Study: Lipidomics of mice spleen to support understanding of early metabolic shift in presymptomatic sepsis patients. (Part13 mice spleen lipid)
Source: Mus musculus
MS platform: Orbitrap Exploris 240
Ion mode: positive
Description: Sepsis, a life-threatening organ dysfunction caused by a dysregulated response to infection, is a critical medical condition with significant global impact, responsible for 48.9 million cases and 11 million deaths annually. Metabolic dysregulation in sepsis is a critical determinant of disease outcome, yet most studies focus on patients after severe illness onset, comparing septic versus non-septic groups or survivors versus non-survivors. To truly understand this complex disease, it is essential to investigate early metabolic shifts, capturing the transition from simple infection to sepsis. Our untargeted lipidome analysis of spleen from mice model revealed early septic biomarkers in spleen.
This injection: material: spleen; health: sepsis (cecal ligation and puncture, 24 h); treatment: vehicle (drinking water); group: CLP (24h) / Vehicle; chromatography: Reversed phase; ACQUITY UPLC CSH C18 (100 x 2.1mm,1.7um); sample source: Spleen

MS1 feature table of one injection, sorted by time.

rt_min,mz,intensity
14.87,689.570,2.1e5
14.87,709.515,1.8e5
14.88,1204.348,2.1e5
14.89,1279.333,9.0e5
14.89,1278.332,7.1e5
14.89,684.614,4.1e5
14.89,1036.341,3.6e5
14.89,1335.396,3.4e5
14.89,1205.350,2.7e5
14.89,1334.395,2.5e5
14.89,1272.259,2.2e5
14.90,688.601,2.8e5
14.91,723.734,1.0e6
14.91,632.634,8.6e5
14.91,1159.363,2.0e5
14.92,964.338,1.1e6
14.93,828.650,2.5e5
14.94,738.550,1.2e6
14.94,800.716,6.2e5
14.94,786.701,5.2e5
14.94,753.545,4.7e5
14.96,732.617,1.1e6
14.96,1364.279,9.9e5
14.96,788.678,5.3e5
14.96,757.648,2.9e5
14.96,1420.166,1.8e5
14.97,1147.327,7.0e5
14.98,813.658,1.7e6
14.98,833.583,1.1e6
14.98,1399.266,1.1e6
14.98,1146.326,5.4e5
14.98,1403.263,4.3e5
14.98,816.602,2.9e5
14.98,819.618,2.7e5
14.98,793.614,1.8e5
14.99,1455.330,4.4e5
14.99,794.620,2.9e5
15.00,1443.402,5.1e5
15.00,1445.401,4.6e5
15.00,1454.329,2.9e5
